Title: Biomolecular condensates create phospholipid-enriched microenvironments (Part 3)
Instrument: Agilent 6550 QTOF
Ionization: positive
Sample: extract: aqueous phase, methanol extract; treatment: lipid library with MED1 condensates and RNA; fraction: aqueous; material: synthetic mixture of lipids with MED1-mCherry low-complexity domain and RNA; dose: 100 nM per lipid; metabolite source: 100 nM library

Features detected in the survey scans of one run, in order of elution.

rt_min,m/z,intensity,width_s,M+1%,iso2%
1.63,313.162,2.3e4,6,-,-
1.63,237.184,2.2e4,9,-,-
1.63,213.148,2.0e4,10,-,-
1.63,355.330,1.8e4,7,-,-
1.63,323.185,1.7e4,9,-,-
1.63,197.154,1.7e4,8,-,-
1.63,299.221,1.6e4,8,-,-
1.63,171.138,1.6e4,8,-,-
1.63,325.273,1.6e4,7,-,-
1.63,229.144,1.6e4,8,-,-
1.63,137.095,1.6e4,9,-,-
1.63,342.227,1.5e4,7,-,-
1.63,153.090,1.5e4,9,-,-
1.63,285.240,1.5e4,7,-,-
1.63,243.159,1.5e4,8,-,-
1.63,197.117,1.4e4,8,-,-
1.63,111.043,1.4e4,6,-,-
1.63,149.059,1.4e4,7,-,-
1.63,230.174,1.4e4,7,-,-
1.63,236.164,1.4e4,9,-,-
1.63,327.253,1.4e4,8,-,-
1.63,115.074,1.4e4,8,-,-
1.63,269.174,1.4e4,7,-,-
1.63,264.195,1.4e4,7,-,-
1.63,251.165,1.4e4,7,-,-
1.63,302.196,1.4e4,7,-,-
1.63,215.127,1.4e4,7,-,-
1.63,269.138,1.4e4,7,-,-
1.63,165.090,1.4e4,7,-,-
1.63,251.199,1.4e4,8,-,-
1.63,272.187,1.3e4,10,-,-
1.63,253.179,1.3e4,8,-,-
1.63,199.133,1.3e4,7,-,-
1.63,193.122,1.3e4,8,-,-
1.63,239.200,1.2e4,6,-,-
1.63,255.125,1.2e4,5,-,-
1.63,341.303,1.2e4,5,-,-
1.63,195.102,1.2e4,4,-,-
1.63,223.133,1.2e4,7,-,-
1.63,240.195,1.2e4,5,-,-
1.63,305.268,1.2e4,6,-,-
1.63,265.180,1.2e4,7,-,-
1.63,267.123,1.2e4,8,-,-
1.63,283.158,1.2e4,6,-,-
1.63,99.043,1.2e4,7,-,-
1.63,281.174,1.2e4,7,-,-
1.63,254.141,1.2e4,6,-,-
1.63,161.095,1.2e4,5,-,-
1.63,207.136,1.2e4,6,-,-
1.63,259.156,1.1e4,6,-,-
1.63,139.075,1.1e4,8,-,-
1.63,311.295,1.1e4,5,-,-
1.63,221.151,1.1e4,7,-,-
1.63,256.192,1.1e4,4,-,-
1.63,185.117,1.1e4,5,-,-
1.63,216.159,1.1e4,5,-,-
1.63,267.229,1.1e4,6,-,-
1.63,155.070,1.1e4,7,-,-
1.63,101.059,1.1e4,4,-,-
1.63,302.232,1.1e4,5,-,-
1.63,281.209,1.1e4,6,-,-
1.63,244.224,1.1e4,5,-,-
1.63,334.189,1.1e4,5,-,-
1.63,196.169,1.1e4,7,-,-
1.63,285.170,1.0e4,6,-,-
1.63,125.095,1.0e4,7,-,-
1.63,335.221,1.0e4,5,-,-
1.63,374.291,1.0e4,6,-,-
1.63,358.296,1.0e4,5,-,-
1.63,199.096,1.0e4,5,-,-
1.63,428.382,9.9e3,5,-,-
1.63,344.280,9.8e3,4,-,-
1.63,183.137,9.7e3,6,-,-
1.63,287.184,9.4e3,6,-,-
1.63,360.274,8.9e3,5,-,-
1.63,383.315,8.9e3,5,-,-
1.63,232.153,8.9e3,5,-,-
1.63,332.242,8.7e3,5,-,-
1.63,388.306,8.4e3,5,-,-
1.65,316.284,3.7e4,4,-,-
1.65,200.164,3.6e4,5,-,-
1.65,368.254,3.0e4,67,30,61
1.65,629.152,2.7e4,15,-,-
1.65,343.188,2.1e4,4,-,-
1.65,258.206,2.1e4,8,-,-
1.65,183.101,2.0e4,8,-,-
1.65,236.128,2.0e4,7,-,-
1.65,311.256,1.8e4,9,-,-
1.65,227.127,1.6e4,6,-,-
1.65,304.175,1.5e4,6,-,-
1.65,346.010,1.5e4,9,-,-
1.65,354.285,1.5e4,8,-,-
1.65,280.190,1.4e4,8,-,-
1.65,210.116,1.2e4,5,-,-
1.65,312.254,1.2e4,6,-,-
1.65,309.171,1.1e4,6,-,-
1.65,274.201,1.1e4,6,-,-
1.65,328.211,9.9e3,6,-,-
1.67,327.297,3.2e4,4,-,-
1.67,396.331,2.4e4,4,34,-
1.67,473.265,1.3e4,8,-,-
1.67,675.466,9.6e3,6,-,-
1.68,85.010,3.4e4,4,-,-
1.70,172.097,3.5e4,45,-,-
1.73,678.478,3.3e4,4,-,-
1.73,177.087,3.1e4,20,-,-
1.73,224.164,2.6e4,6,-,-
1.73,329.243,1.9e4,4,-,-
1.73,943.421,1.7e4,4,-,-
1.76,281.247,3.3e4,43,-,-
1.78,251.189,2.2e4,16,-,-
1.78,448.363,1.4e4,12,-,-
1.83,150.988,2.8e4,15,-,-
1.85,788.609,3.4e4,7,54,-
1.85,590.206,2.0e4,6,-,-
1.85,573.180,1.8e4,5,-,-
1.85,314.096,1.8e4,28,-,-
1.85,279.230,1.5e4,44,-,-
1.86,775.596,3.0e4,15,-,-
1.86,292.115,2.8e4,27,-,-
1.86,253.215,2.0e4,41,-,-
1.88,143.080,1.5e4,24,-,-
1.90,159.076,3.1e4,28,-,-
1.90,272.187,1.7e4,18,-,-
1.90,722.096,1.3e4,6,-,-
1.90,329.238,1.2e4,12,-,-
1.91,329.095,3.3e4,30,-,-
1.91,89.034,3.1e4,58,-,-
1.91,492.389,1.9e4,19,-,-
1.91,723.095,1.6e4,9,-,-
1.91,242.034,1.4e4,8,-,-
1.91,393.057,1.2e4,8,-,-
1.93,371.075,2.2e4,19,-,-
1.93,352.232,2.0e4,41,-,-
1.93,145.097,1.1e4,12,-,-
1.93,242.181,9.2e3,31,-,-
1.95,269.211,3.7e4,39,-,-
1.95,173.082,3.0e4,22,-,-
1.95,279.160,2.5e4,21,-,-
1.95,149.059,2.4e4,29,-,-
1.95,239.156,2.2e4,26,-,-
1.95,192.086,2.1e4,10,-,-
1.95,287.193,1.9e4,4,-,-
1.95,323.185,1.9e4,35,-,-
1.95,370.224,1.8e4,5,-,-
1.95,171.137,1.7e4,48,-,-
1.95,161.095,1.7e4,23,-,-
1.95,314.272,1.6e4,37,-,-
1.95,111.044,1.6e4,17,-,-
1.95,199.169,1.5e4,43,-,-
1.95,192.069,1.5e4,7,-,-
1.95,268.067,1.5e4,9,-,-
1.95,300.256,1.4e4,33,-,-
1.95,338.233,1.4e4,22,-,-
1.95,275.163,1.3e4,25,-,-
1.95,372.239,1.2e4,22,-,-
1.95,261.240,1.2e4,38,-,-
1.95,370.333,1.1e4,39,-,-
1.95,367.320,1.0e4,28,-,-
1.95,351.060,1.0e4,5,-,-
1.95,201.111,9.9e3,9,-,-
1.95,200.129,9.6e3,4,-,-
1.96,255.231,3.6e4,28,-,-
1.96,326.202,3.5e4,35,-,-
1.96,227.199,3.5e4,29,-,-
1.96,241.215,3.5e4,32,-,-
1.96,255.194,3.3e4,40,-,-
1.96,307.299,2.8e4,18,35,-
1.96,273.171,2.6e4,27,-,-
1.96,313.161,2.6e4,10,-,-
1.96,213.184,2.4e4,36,-,-
1.96,291.263,2.4e4,14,-,-
1.96,271.226,2.3e4,40,-,-
1.96,285.207,2.3e4,39,-,-
1.96,271.190,2.3e4,41,-,-
1.96,432.238,2.0e4,36,-,-
1.96,229.143,1.9e4,30,-,-
1.96,181.122,1.8e4,26,-,-
1.96,203.105,1.7e4,21,-,-
1.96,325.309,1.6e4,32,-,-
1.96,257.211,1.6e4,31,-,-
1.96,287.224,1.6e4,20,-,-
1.96,210.115,1.6e4,46,-,-
1.96,267.159,1.5e4,33,-,-
1.96,329.270,1.5e4,41,-,-
1.96,258.207,1.5e4,27,-,-
1.96,243.195,1.4e4,30,-,-
1.96,253.179,1.4e4,24,-,-
1.96,266.174,1.4e4,6,-,-
1.96,328.287,1.4e4,42,-,-
1.96,225.184,1.4e4,32,-,-
1.96,109.100,1.4e4,34,-,-
1.96,760.578,1.4e4,10,-,-
1.96,363.361,1.3e4,31,-,-
1.96,289.247,1.2e4,26,-,-
1.96,335.231,1.2e4,32,-,-
1.96,265.252,1.2e4,27,-,-
1.96,191.105,1.2e4,11,-,-
1.96,254.213,1.1e4,11,-,-
1.96,269.175,1.0e4,17,-,-
1.96,216.159,1.0e4,35,-,-
1.96,213.113,1.0e4,34,-,-
1.96,433.241,9.7e3,26,-,-
1.96,922.010,9.0e3,37,-,-
1.98,241.182,3.5e4,37,-,-
1.98,335.330,3.4e4,25,-,-
1.98,313.273,3.4e4,58,-,-
1.98,227.164,3.2e4,16,-,-
1.98,299.258,2.9e4,51,-,-
1.98,207.065,2.9e4,32,-,-
1.98,297.278,2.9e4,37,-,-
1.98,283.263,2.8e4,38,-,-
1.98,283.226,2.7e4,48,-,-
1.98,285.241,2.7e4,41,-,-
1.98,311.256,2.6e4,36,-,-
1.98,213.149,2.5e4,49,-,-
1.98,239.161,2.5e4,23,-,-
1.98,272.222,2.4e4,25,-,-
1.98,327.289,2.3e4,39,-,-
1.98,311.294,2.2e4,35,-,-
1.98,370.258,2.1e4,48,-,-
1.98,243.159,2.0e4,29,-,-
1.98,267.195,1.9e4,39,-,-
1.98,278.180,1.9e4,33,-,-
1.98,217.107,1.8e4,20,-,-
1.98,349.346,1.8e4,49,-,-
1.98,223.168,1.7e4,30,-,-
1.98,199.133,1.7e4,30,-,-
1.98,277.249,1.7e4,28,-,-
1.98,246.171,1.6e4,28,-,-
1.98,211.132,1.6e4,31,-,-
1.98,332.184,1.6e4,7,-,-
1.98,199.096,1.5e4,22,-,-
1.98,330.264,1.5e4,47,-,-
1.98,286.239,1.4e4,43,-,-
1.98,232.155,1.4e4,25,-,-
1.98,121.051,1.4e4,48,-,-
1.98,249.221,1.4e4,26,-,-
1.98,220.141,1.4e4,25,-,-
1.98,357.297,1.4e4,45,-,-
1.98,353.304,1.3e4,31,-,-
1.98,185.117,1.3e4,28,-,-
1.98,165.090,1.3e4,28,-,-
1.98,473.265,1.3e4,40,-,-
1.98,281.209,1.3e4,22,-,-
1.98,356.318,1.2e4,39,-,-
1.98,274.202,1.2e4,23,-,-
1.98,241.144,1.2e4,25,-,-
1.98,344.271,1.2e4,8,-,-
1.98,219.104,1.2e4,28,-,-
1.98,358.298,1.2e4,38,-,-
1.98,309.279,1.1e4,35,-,-
1.98,327.078,1.1e4,23,-,-
1.98,386.327,1.1e4,38,-,-
1.98,205.086,1.1e4,19,-,-
1.98,374.290,1.1e4,40,-,-
1.98,279.268,1.0e4,6,-,-
1.98,302.198,1.0e4,31,-,-
1.98,119.085,9.3e3,14,-,-
1.98,232.118,8.7e3,11,-,-
1.98,163.132,8.2e3,5,-,-
2.00,353.233,3.5e4,38,-,-
2.00,297.242,3.1e4,40,-,-
2.00,391.284,3.0e4,35,32,-
2.00,227.052,2.3e4,20,-,-
2.00,257.175,2.2e4,36,-,-
2.00,355.320,1.9e4,51,-,-
2.00,265.181,1.9e4,32,-,-
2.00,280.190,1.8e4,42,-,-
2.00,167.106,1.8e4,27,-,-
2.00,307.201,1.7e4,30,-,-
2.00,267.229,1.7e4,35,-,-
2.00,183.101,1.6e4,32,-,-
2.00,155.070,1.6e4,18,-,-
2.00,339.289,1.6e4,44,-,-
2.00,259.157,1.6e4,33,-,-
2.00,341.270,1.6e4,33,-,-
2.00,585.430,1.5e4,44,-,-
2.00,197.117,1.4e4,30,-,-
2.00,342.304,1.4e4,41,-,-
2.00,259.192,1.4e4,30,-,-
2.00,211.169,1.3e4,30,-,-
2.00,197.153,1.3e4,32,-,-
2.00,302.237,1.3e4,28,-,-
2.00,301.206,1.2e4,39,-,-
2.00,186.077,1.1e4,19,-,-
2.00,227.128,1.1e4,41,-,-
2.00,254.141,1.1e4,38,-,-
2.00,706.453,1.1e4,37,-,-
2.00,360.275,1.1e4,38,-,-
2.00,397.368,1.1e4,22,-,-
2.00,281.174,1.0e4,27,-,-
2.00,261.165,9.2e3,10,-,-
2.00,381.336,9.2e3,28,-,-
2.00,397.333,7.9e3,22,-,-
2.01,312.211,3.2e4,49,-,-
2.01,230.175,2.8e4,36,-,-
2.01,313.237,2.4e4,29,-,-
2.01,325.273,2.2e4,36,-,-
2.01,299.223,2.2e4,37,-,-
2.01,267.124,1.9e4,34,-,-
2.01,342.226,1.8e4,49,-,-
2.01,327.254,1.8e4,35,-,-
2.01,89.070,1.6e4,30,-,-
2.01,369.336,1.5e4,46,-,-
2.01,372.316,1.5e4,34,-,-
2.01,301.239,1.4e4,32,-,-
2.01,353.340,1.2e4,40,-,-
2.01,195.102,1.2e4,10,-,-
2.01,369.301,1.2e4,37,-,-
2.01,179.107,1.1e4,37,-,-
2.01,265.214,1.1e4,40,-,-
2.01,256.193,1.1e4,23,-,-
2.01,198.185,1.1e4,21,-,-
2.01,332.242,1.0e4,29,-,-
2.01,383.319,9.9e3,27,-,-
2.01,414.286,9.9e3,36,-,-
2.01,288.218,9.7e3,28,-,-
2.01,270.214,8.7e3,26,-,-
2.03,371.315,3.1e4,57,-,-
2.03,245.192,2.3e4,28,-,-
2.03,367.991,1.8e4,36,-,-
2.03,341.196,1.7e4,48,-,-
2.03,536.416,1.7e4,19,-,-
2.03,355.286,1.6e4,47,-,-
2.03,249.185,1.6e4,34,-,-
2.03,421.336,1.5e4,46,-,-
2.03,169.086,1.5e4,30,-,-
2.03,239.199,1.4e4,32,-,-
2.03,255.124,1.3e4,31,-,-
2.03,148.060,1.3e4,13,-,-
2.03,318.227,9.8e3,29,-,-
2.03,301.140,9.3e3,11,-,-
2.04,309.171,2.1e4,51,-,-
2.04,346.010,1.7e4,54,-,-
2.04,354.285,1.5e4,44,-,-
2.04,285.133,1.4e4,44,-,-
2.04,214.122,1.3e4,8,-,-
2.04,569.435,1.2e4,31,-,-
2.04,385.330,1.2e4,37,-,-
2.04,157.086,1.2e4,24,-,-
2.04,346.259,1.2e4,30,-,-
2.04,283.189,1.1e4,26,-,-
2.04,583.414,1.0e4,36,-,-
2.04,388.306,9.7e3,27,-,-
2.04,186.113,9.2e3,10,-,-
2.04,808.623,7.5e3,23,-,-
2.06,341.305,2.6e4,55,-,-
2.06,383.983,2.0e4,54,-,-
2.06,934.640,1.9e4,52,63,-
2.06,344.281,1.2e4,32,-,-
2.06,427.378,1.1e4,38,-,-
2.06,557.446,1.0e4,10,-,-
2.06,123.044,9.6e3,38,-,-
2.06,400.343,8.8e3,29,-,-
2.06,61.039,8.4e3,6,-,-
2.06,413.362,8.2e3,24,-,-
2.06,384.349,7.8e3,30,-,-
2.08,832.636,1.6e4,17,53,-
2.08,383.352,1.3e4,34,-,-
2.08,322.295,1.2e4,27,-,-
2.08,399.345,1.1e4,32,-,-
2.08,367.357,1.0e4,36,-,-
2.08,684.562,1.0e4,10,-,-
2.08,185.153,9.6e3,31,-,-
2.08,381.372,9.4e3,33,-,-
2.08,181.158,8.9e3,13,-,-
2.08,389.973,8.6e3,15,-,-
2.10,114.091,1.7e4,17,-,-
2.10,250.131,1.4e4,23,-,-
2.10,298.245,8.4e3,19,-,-
2.10,155.087,7.9e3,30,-,-
2.10,296.202,7.7e3,18,-,-
2.10,289.140,7.4e3,6,-,-
2.11,218.103,3.2e4,16,-,-
2.11,317.057,3.0e4,24,-,-
2.11,191.100,1.0e4,23,-,-
2.11,323.295,9.7e3,33,-,-
2.11,604.472,9.1e3,26,-,-
2.13,732.549,1.9e4,14,48,-
2.13,328.212,1.8e4,51,-,-
2.13,166.096,1.0e4,7,-,-
2.13,273.207,9.5e3,23,-,-
2.13,629.503,6.8e3,5,-,-
2.14,212.164,3.4e4,36,-,-
2.14,818.621,1.8e4,17,46,-
2.14,395.388,8.6e3,32,-,-
2.16,728.588,1.8e4,25,42,-
2.16,700.557,9.4e3,12,-,-
2.16,412.414,7.3e3,18,-,-
2.16,223.130,6.5e3,6,-,-
2.18,610.123,2.1e4,5,-,-
2.18,149.008,1.6e4,10,-,-
2.18,639.150,1.5e4,4,-,-
2.18,403.084,1.3e4,4,-,-
2.18,308.281,1.2e4,14,-,-
2.18,329.234,8.6e3,15,-,-
2.18,176.091,7.4e3,12,-,-
2.18,678.479,7.0e3,9,-,-
2.18,393.057,7.0e3,5,-,-
